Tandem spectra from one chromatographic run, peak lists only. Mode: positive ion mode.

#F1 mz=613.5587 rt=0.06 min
> 357.0975:100
> 356.1189:87
> 358.0176:72
> 595.6981:22
> 545.8932:20
> 578.5770:20
> 424.2630:18
> 340.3260:16
> 452.3622:14
> 580.1154:12
> 355.0881:11
> 468.4445:8
> 342.3178:7
> 314.1706:6

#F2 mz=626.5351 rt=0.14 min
> 465.3202:100
> 327.1747:27
> 609.1989:16
> 353.2498:4
> 437.4213:3

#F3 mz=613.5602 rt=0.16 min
> 358.0741:100
> 355.9684:74
> 356.9917:64
> 314.2408:34
> 340.2043:32
> 578.5614:29
> 355.0426:22
> 596.4158:20
> 313.1857:19
> 417.0015:12
> 341.3942:10
> 268.1719:9
> 452.1374:8
> 282.1350:7

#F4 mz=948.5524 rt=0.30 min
> 772.3996:100
> 916.2667:76
> 390.8422:33
> 930.2631:30
> 407.3159:12
> 898.1818:7
> 815.0909:6
> 754.3636:5

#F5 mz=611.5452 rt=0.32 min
> 355.9893:100
> 354.9977:64
> 281.0808:12
> 574.9550:10
> 576.5240:8
> 282.1340:8
> 372.0410:7
> 593.7983:7
> 221.0563:4
> 267.1277:4

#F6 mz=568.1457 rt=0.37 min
> 550.3223:100
> 549.3835:93
> 536.3776:23
> 436.2797:20
> 551.4086:20
> 475.5667:15
> 393.8591:12
> 539.1391:8
> 533.5964:6
> 434.2192:6
> 398.2177:6
> 285.3216:5
> 334.9594:5
> 418.7273:4

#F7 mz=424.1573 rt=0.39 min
> 406.2571:100
> 415.2856:52
> 407.1898:38
> 392.2010:26
> 379.1453:25
> 389.1334:17
> 391.4221:13
> 405.1514:12
> 361.2070:9
> 377.9918:9
> 364.0728:8
> 290.1654:8
> 193.9912:7
> 382.7376:5

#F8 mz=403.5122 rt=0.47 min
> 385.2031:100
> 357.0320:33
> 345.0910:28
> 367.0884:27
> 386.1766:22
> 342.9619:20
> 334.9332:16
> 368.2322:11
> 265.2371:11
> 353.2785:10
> 164.8212:9
> 339.8101:9
> 339.0916:8
> 328.8164:7

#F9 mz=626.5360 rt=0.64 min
> 465.3120:100
> 327.1960:27
> 608.9036:12
> 353.2274:5
> 437.2729:4
> 355.2221:4
> 464.3753:4

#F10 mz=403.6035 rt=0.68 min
> 385.1957:100
> 226.2878:86
> 386.0501:50
> 368.2687:31
> 394.9716:30
> 387.4446:29
> 270.2859:26
> 311.1424:18
> 328.9911:15
> 367.1762:11
> 312.1320:10
> 187.0009:8
> 343.7360:7
> 348.0493:6

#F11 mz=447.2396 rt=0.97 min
> 430.9175:100
> 429.2711:19
> 430.2083:14
> 343.0282:14
> 388.1234:6
> 412.2281:4

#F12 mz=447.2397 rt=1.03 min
> 430.9280:100
> 429.3094:25
> 430.2355:10
> 388.1318:7
> 343.0348:6
> 340.9803:6

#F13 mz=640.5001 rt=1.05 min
> 341.1806:100
> 367.2900:46
> 472.2897:24
> 623.3041:23
> 226.2639:17
> 322.3020:12
> 465.4297:9
> 596.4764:9
> 278.3288:9
> 234.2147:9
> 366.2868:7
> 508.1143:7
> 369.0772:7
> 376.2750:6

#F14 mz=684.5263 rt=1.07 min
> 428.9659:100
> 340.9332:31
> 355.0873:21
> 516.4170:10
> 226.2760:8
> 322.2257:5
> 666.7377:4
> 267.0384:4
> 281.0974:3

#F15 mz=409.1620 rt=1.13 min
> 391.2650:100
> 392.3331:67
> 374.3346:65
> 289.7701:49
> 311.7299:44
> 289.0323:31
> 364.7414:20
> 386.7442:19
> 333.7709:16
> 355.7787:16
> 133.1359:13
> 390.3314:12
> 177.1779:6
> 265.2860:6

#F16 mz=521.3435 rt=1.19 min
> 503.2739:100
> 184.0706:96
> 185.0507:24
> 502.3822:6

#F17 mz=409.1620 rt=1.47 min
> 391.2528:100
> 289.1124:64
> 374.3061:39
> 392.3423:26
> 356.4084:6
> 222.1084:6
> 293.0919:4
> 390.4091:4
> 317.2770:4
> 151.1307:3
> 349.8662:3
> 256.9550:3

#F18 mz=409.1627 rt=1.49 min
> 391.1993:100
> 289.1150:75
> 374.4329:45
> 392.0135:19
> 363.2164:5
> 390.1923:5
> 373.3112:4
> 278.3121:4
> 314.9637:4
> 349.9497:4
> 364.1433:4

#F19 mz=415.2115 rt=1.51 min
> 119.1215:100
> 294.9703:14
> 326.9547:11
> 397.1732:5
> 133.1599:5
> 276.8315:3

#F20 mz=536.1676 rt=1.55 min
> 518.7571:100
> 281.0171:50
> 502.8466:32
> 221.1094:3

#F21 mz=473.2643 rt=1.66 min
> 427.9926:100
> 404.7719:21
> 427.1380:13
> 260.2674:8
> 346.8192:7
> 343.8706:5
> 357.2256:5
> 381.3204:4
> 412.8641:4
> 360.1429:4
> 344.8646:4
> 389.7705:4

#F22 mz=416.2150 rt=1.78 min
> 119.1233:100
> 120.1053:57
> 296.1155:14
> 295.0808:10
> 370.9802:8
> 127.1128:7
> 398.1416:5
> 278.1004:4
> 134.1530:4

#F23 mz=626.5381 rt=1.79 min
> 465.3666:100
> 327.1939:26
> 609.2063:12
> 353.1448:3

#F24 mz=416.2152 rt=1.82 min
> 119.1300:100
> 120.1434:57
> 295.9797:11
> 127.1524:8
> 295.1174:7
> 133.0888:6
> 370.9328:6
> 134.1611:5
> 278.0587:4
> 277.0663:4
> 398.1217:4

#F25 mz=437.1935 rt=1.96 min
> 303.0950:100
> 390.9069:21
> 392.0170:18
> 420.4953:9
> 419.8949:6
> 368.7373:5

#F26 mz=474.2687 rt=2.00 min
> 429.0906:100
> 439.1739:41
> 415.2242:33
> 457.1757:19
> 201.2316:14
> 428.0867:14
> 286.1923:12
> 343.6876:11
> 344.9507:10
> 416.1859:9
> 456.0998:8
> 313.2234:6
> 291.3174:5
> 164.9655:4

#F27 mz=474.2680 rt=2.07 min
> 428.8975:100
> 439.3200:52
> 456.9230:23
> 427.9617:17
> 201.2205:17
> 415.3325:16
> 456.2764:16
> 437.3618:10
> 313.0149:8
> 345.0054:7
> 411.1357:6
> 369.7719:4
> 432.8717:3
> 301.1400:3

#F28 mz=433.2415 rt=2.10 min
> 416.0441:100
> 388.1709:71
> 386.9737:16
> 364.7182:14
> 345.0440:8
> 415.1954:7
> 348.8400:5
> 343.9656:4
> 343.0032:3

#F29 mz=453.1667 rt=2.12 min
> 395.2256:100
> 435.3705:65
> 417.2379:17
> 316.9371:13
> 313.2178:12
> 436.3520:12
> 141.0347:10
> 293.0179:9
> 384.7553:9
> 434.2849:9
> 302.8609:7
> 267.8994:7
> 393.0781:6
> 239.2853:6

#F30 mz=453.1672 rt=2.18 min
> 395.3431:100
> 435.2409:80
> 436.1253:15
> 406.7092:15
> 316.8401:12
> 384.8207:8
> 141.1351:8
> 355.1831:7
> 408.1901:6
> 407.4973:5
> 212.2300:4
> 301.0428:4
> 420.6788:4
> 348.7610:4

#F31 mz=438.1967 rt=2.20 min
> 304.0669:100
> 303.0419:87
> 420.2716:22
> 421.3300:17
> 392.9064:16
> 403.3334:11
> 391.8859:9
> 224.7730:5
> 210.2205:5
> 223.0387:3

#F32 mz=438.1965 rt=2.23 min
> 304.1264:100
> 303.0355:50
> 420.2053:12
> 420.8974:11
> 391.8298:9
> 378.0929:9
> 403.1729:9
> 421.4689:8
> 393.1291:7
> 419.1908:6

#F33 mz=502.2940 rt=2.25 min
> 361.1738:100
> 484.1115:32
> 467.2643:12
> 415.1726:9
> 269.2032:4
> 441.2104:3

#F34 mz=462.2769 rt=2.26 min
> 417.0640:100
> 444.8634:67
> 416.1477:23
> 399.2365:4

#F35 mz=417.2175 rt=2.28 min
> 119.1464:100
> 120.1220:68
> 121.1112:15
> 296.9722:13
> 133.1215:7
> 296.1189:7
> 127.1452:5
> 399.2399:5

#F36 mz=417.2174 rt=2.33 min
> 119.1084:100
> 120.1175:56
> 297.0264:14
> 295.9792:8
> 279.1353:4
> 127.0885:3

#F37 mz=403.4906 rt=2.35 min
> 334.9199:100
> 385.2588:73
> 342.9330:44
> 357.1344:44
> 386.3958:42
> 359.0816:32
> 366.9617:24
> 253.0105:21
> 344.8133:20
> 328.8102:18
> 303.0434:15
> 236.8206:15
> 360.3688:13
> 320.9542:11

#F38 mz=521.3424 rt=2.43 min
> 503.2720:100
> 184.0617:50
> 185.1444:16

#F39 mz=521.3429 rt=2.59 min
> 503.2491:100
> 184.0585:64
> 185.0449:15
> 502.2438:4

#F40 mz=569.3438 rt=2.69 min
> 551.2987:100
> 184.0829:46
> 550.3569:11
> 185.0636:11

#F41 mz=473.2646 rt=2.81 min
> 404.8631:100
> 427.0324:42
> 456.0627:37
> 427.8599:34
> 336.8504:29
> 454.9821:24
> 347.0889:24
> 438.3964:16
> 414.8718:16
> 413.0005:14
> 278.2818:12
> 280.1027:12
> 440.4083:10
> 386.8693:7

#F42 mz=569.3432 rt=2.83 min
> 551.2645:100
> 184.0756:52
> 550.3185:10
> 185.1533:10

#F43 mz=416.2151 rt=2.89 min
> 119.1413:100
> 120.1554:58
> 296.0410:13
> 295.0282:8
> 133.0746:7
> 127.0770:7
> 278.0482:4
> 134.1306:4
> 276.9522:3

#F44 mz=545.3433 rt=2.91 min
> 527.2792:100
> 184.0613:65
> 526.3108:14
> 185.1475:14

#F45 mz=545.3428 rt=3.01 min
> 527.2685:100
> 184.0622:73
> 526.3473:19
> 185.0471:15

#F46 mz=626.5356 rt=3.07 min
> 465.2827:100
> 327.1518:22
> 609.3463:10
> 591.3751:5
> 355.3316:4
> 353.2385:4

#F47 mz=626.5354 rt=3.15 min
> 465.3343:100
> 327.1912:19
> 609.4134:11
> 355.2783:4
> 353.3308:3

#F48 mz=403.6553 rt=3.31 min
> 385.2716:100
> 334.9447:33
> 386.2126:27
> 345.1423:11
> 359.2976:9
> 261.1501:7
> 343.0099:7
> 275.1770:6
> 329.0829:5
> 368.1114:4
> 301.3501:4
> 339.2186:4
> 311.3282:3
> 244.0312:3

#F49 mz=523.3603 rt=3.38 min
> 505.2667:100
> 184.0428:45
> 185.1230:12
> 454.7395:3

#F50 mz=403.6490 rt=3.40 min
> 385.2202:100
> 334.9649:40
> 386.1952:38
> 345.1248:13
> 375.4326:11
> 284.3455:10
> 360.3454:7
> 245.0471:6
> 335.8322:6
> 305.2623:6
> 287.2769:4
> 317.7973:4
> 350.4048:4
> 328.8717:4

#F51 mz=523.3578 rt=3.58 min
> 505.3195:100
> 184.0779:48
> 185.0668:10

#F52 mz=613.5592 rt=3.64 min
> 358.0900:100
> 357.0052:66
> 356.0593:44
> 355.1407:22
> 596.1136:22
> 578.3845:14
> 340.3292:14
> 282.2164:13
> 545.1392:11
> 223.2078:11
> 342.3899:9
> 466.4428:7
> 267.0961:6
> 596.6709:6

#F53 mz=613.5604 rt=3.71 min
> 358.0251:100
> 357.0382:78
> 356.0923:76
> 578.4710:44
> 545.1983:43
> 355.0499:24
> 340.3653:19
> 341.1758:18
> 282.0656:16
> 545.8725:16
> 597.3466:15
> 572.5682:14
> 595.5796:13
> 314.3591:12

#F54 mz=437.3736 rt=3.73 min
> 419.3051:100
> 402.2762:59
> 420.2715:54
> 384.2623:10
> 385.2469:5

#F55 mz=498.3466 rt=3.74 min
> 480.2818:100
> 481.2383:20
> 184.1473:16
> 437.1635:10
> 185.0919:8
> 186.1015:8
> 478.2411:4
> 463.2596:4

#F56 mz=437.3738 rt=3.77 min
> 419.3182:100
> 402.2586:58
> 420.2442:54
> 384.2479:13
> 385.3428:8
> 367.2491:4
> 391.9879:4

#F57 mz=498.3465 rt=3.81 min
> 480.2647:100
> 481.1482:33
> 184.0781:14
> 437.2865:9
> 185.1248:9
> 186.1145:5
> 478.3658:3
> 462.7712:3

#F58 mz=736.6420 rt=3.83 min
> 463.2896:100
> 575.5404:91
> 439.3184:72
> 437.3849:47
> 465.3059:32
> 577.4377:19
> 719.1250:11
> 603.3498:8
> 574.8386:7
> 493.3084:6
> 600.6214:6
> 586.1973:5
> 719.7095:5
> 265.0876:5

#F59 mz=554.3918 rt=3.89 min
> 496.2784:100
> 537.1630:16
> 509.2382:13
> 257.0219:11
> 519.3330:8
> 536.0503:6
> 466.1828:6
> 354.7379:5
> 380.1729:4
> 413.3788:4
> 537.6734:3

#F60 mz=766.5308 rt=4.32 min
> 749.1921:100
> 493.3048:14
> 467.4237:11
> 291.2386:7
> 466.3395:4
> 265.0517:4
> 309.1646:4
> 577.5542:3
> 335.0610:3

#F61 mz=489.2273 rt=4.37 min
> 383.0775:100
> 293.0162:72
> 369.0759:67
> 119.0849:46
> 229.0093:35
> 247.0282:30
> 209.1693:26
> 265.1130:21
> 207.0809:17
> 263.0347:14
> 420.7928:12
> 143.0928:11
> 157.1611:10
> 233.1158:10

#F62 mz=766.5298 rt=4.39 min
> 749.2321:100
> 493.2616:19
> 467.3313:13
> 577.3951:7
> 291.1723:5
> 309.0520:5
> 661.1772:4
> 335.1160:4
> 604.4517:3

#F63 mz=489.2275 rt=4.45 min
> 383.0261:100
> 293.0586:79
> 369.0090:65
> 229.0395:38
> 119.1247:37
> 247.0847:28
> 209.0359:24
> 265.1336:22
> 420.8102:20
> 207.2030:17
> 263.0826:12
> 401.1148:11
> 157.1735:10
> 352.8066:10

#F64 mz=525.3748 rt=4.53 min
> 507.3244:100
> 184.0621:33
> 506.4143:12
> 185.0455:9

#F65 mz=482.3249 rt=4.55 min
> 464.0911:100
> 465.1671:99
> 341.2415:91
> 421.2094:5

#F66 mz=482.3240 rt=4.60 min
> 464.1516:100
> 341.2281:87
> 465.2050:85
> 421.1535:3

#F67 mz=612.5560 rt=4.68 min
> 357.0357:100
> 355.0179:47
> 356.0624:25
> 313.2345:19
> 577.2993:17
> 339.2355:13
> 594.5297:12
> 341.1509:9
> 595.0872:8
> 544.8387:7
> 451.4621:7
> 544.1713:6
> 373.1373:6
> 221.1799:5

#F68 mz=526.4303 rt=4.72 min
> 508.3645:100
> 509.1993:88
> 465.1877:28
> 184.0961:16
> 327.2158:7
> 185.1361:7
> 491.1849:6
> 186.0728:5

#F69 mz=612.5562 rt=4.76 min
> 356.9565:100
> 355.0144:86
> 356.0090:48
> 339.2767:33
> 313.3866:26
> 341.2608:24
> 594.8685:23
> 266.9001:17
> 577.4335:16
> 451.2765:12
> 544.5847:12
> 282.9817:9
> 595.6335:8
> 372.9627:7

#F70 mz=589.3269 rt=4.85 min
> 520.9796:100
> 545.0361:22
> 543.1845:15
> 459.3837:13
> 542.6523:10
> 452.7791:8
> 411.0557:8
> 572.0477:8
> 570.5908:7
> 541.0408:6
> 339.3127:6
> 312.0909:3
> 474.9091:3
> 546.3636:3

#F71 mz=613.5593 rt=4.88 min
> 357.0535:100
> 358.0837:82
> 356.0222:52
> 355.0624:35
> 545.1566:19
> 340.4062:15
> 596.5005:13
> 268.9142:12
> 578.6337:12
> 567.1685:11
> 374.1902:11
> 557.5415:9
> 595.2769:9
> 284.8200:9

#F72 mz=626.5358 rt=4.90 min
> 465.3821:100
> 327.1760:25
> 609.4244:11
> 353.1633:7
> 355.2914:5
> 591.4709:4
> 608.5112:4

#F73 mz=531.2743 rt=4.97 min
> 235.1205:100
> 411.0879:91
> 307.0286:66
> 133.1615:52
> 243.0358:40
> 397.1079:40
> 261.0209:15
> 237.1786:14
> 279.1828:13
> 513.3044:9
> 220.2706:9
> 199.1619:8
> 257.1315:7
> 514.4532:7

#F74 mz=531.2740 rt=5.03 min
> 235.1278:100
> 411.0792:85
> 307.0156:72
> 133.0589:51
> 397.0986:39
> 243.0156:34
> 279.0774:14
> 261.0609:14
> 237.2076:12
> 220.0970:10
> 199.0986:10
> 157.1730:8
> 151.1591:7
> 485.0524:6

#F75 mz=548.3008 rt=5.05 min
> 531.0888:100
> 530.4375:23
> 488.3971:11
> 489.2668:7
> 501.8229:3

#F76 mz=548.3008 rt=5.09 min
> 531.1628:100
> 530.4860:33
> 488.3608:12
> 373.2233:9
> 411.0097:5
> 479.7810:5
> 489.4338:4
> 490.2278:4
> 337.4099:3

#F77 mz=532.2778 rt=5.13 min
> 412.1076:100
> 236.1107:64
> 235.2042:59
> 308.1833:47
> 306.9766:43
> 398.1485:43
> 411.2044:38
> 134.1490:23
> 244.0862:19
> 243.0887:17
> 261.0592:14
> 397.3473:13
> 278.8021:13
> 262.1869:12

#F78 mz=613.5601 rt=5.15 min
> 355.9709:100
> 356.9977:99
> 358.0642:96
> 355.1242:52
> 596.4553:32
> 595.1977:29
> 578.5903:27
> 339.2061:24
> 544.9870:24
> 595.8815:22
> 476.9862:17
> 222.1871:15
> 452.3270:14
> 265.2669:11

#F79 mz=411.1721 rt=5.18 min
> 393.3358:100
> 368.9876:75
> 133.1390:32
> 342.7898:25
> 392.4100:23
> 289.1778:18
> 364.9978:15
> 179.0578:14
> 394.2396:14
> 383.0271:12
> 284.9500:12
> 209.2518:11
> 328.3610:11
> 239.2680:11

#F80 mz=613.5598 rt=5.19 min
> 357.1110:100
> 358.0279:95
> 356.0471:48
> 355.1434:40
> 544.7772:37
> 476.9168:26
> 313.3766:24
> 267.0863:20
> 578.4130:19
> 223.1809:13
> 487.7683:10
> 555.2769:10
> 401.1350:9
> 554.7755:9

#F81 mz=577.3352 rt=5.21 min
> 532.0624:100
> 508.9594:19
> 265.3092:16
> 247.2964:11
> 441.0331:9
> 531.2494:9
> 412.3041:6
> 307.9853:5
> 398.2142:4

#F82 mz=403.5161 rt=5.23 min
> 171.0824:100
> 200.1915:52
> 334.8077:50
> 385.2086:39
> 215.8648:33
> 386.1318:25
> 175.0871:24
> 277.0785:21
> 244.1528:16
> 266.9708:13
> 345.2621:13
> 329.0490:11
> 311.2249:11
> 165.1486:10

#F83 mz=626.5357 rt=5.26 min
> 465.2853:100
> 327.2339:30
> 609.3130:17
> 355.2428:9
> 591.4142:6
> 353.2439:5
> 441.3044:3

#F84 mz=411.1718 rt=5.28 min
> 393.3225:100
> 342.8401:57
> 383.2314:38
> 289.0258:34
> 369.0970:31
> 367.1267:23
> 133.1433:18
> 198.1365:16
> 365.2390:16
> 274.9566:15
> 187.1498:13
> 350.8042:9
> 313.1721:8
> 299.3686:7

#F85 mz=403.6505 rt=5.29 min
> 171.0677:100
> 385.3116:70
> 334.8047:45
> 200.2230:44
> 345.1402:40
> 284.2533:34
> 135.1422:23
> 183.0901:19
> 328.9702:17
> 189.8406:15
> 335.7328:15
> 175.0944:15
> 371.1086:15
> 310.8412:13

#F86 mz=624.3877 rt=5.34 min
> 439.2836:100
> 463.3813:44
> 327.1552:14
> 607.3226:4

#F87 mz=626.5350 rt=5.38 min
> 465.3188:100
> 327.3080:25
> 609.1261:12
> 441.4389:10
> 353.3813:3
> 558.7591:3
> 440.2505:3
> 439.3734:3

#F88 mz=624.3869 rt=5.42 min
> 439.2955:100
> 463.2795:46
> 327.2750:14

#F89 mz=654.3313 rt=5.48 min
> 637.2141:100
> 355.3460:28
> 493.4577:19
> 465.4514:11
> 383.1424:6
> 585.8248:6
> 381.2784:5

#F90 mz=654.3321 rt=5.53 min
> 637.1643:100
> 355.2198:22
> 493.4001:12
> 465.3221:11
> 586.1612:9
> 636.3520:5
> 381.2991:5
> 339.0854:4
> 578.0995:3

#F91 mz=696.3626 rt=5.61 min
> 423.4105:100
> 397.3090:85
> 679.3560:68
> 309.3773:50
> 628.1504:38
> 577.6376:33
> 678.5887:31
> 660.8015:24
> 514.0504:17
> 420.9661:13
> 576.4917:12
> 660.2200:11
> 425.4003:11
> 637.2261:10

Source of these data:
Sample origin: Mus musculus
MS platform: LTQ-FT Thermo Scientific
Sample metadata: material: hepatocyte lipid droplets; method: phospholipid positive mode LC-MS, FT-ICR; genotype: wild type; treatment: fed normal chow diet
Study: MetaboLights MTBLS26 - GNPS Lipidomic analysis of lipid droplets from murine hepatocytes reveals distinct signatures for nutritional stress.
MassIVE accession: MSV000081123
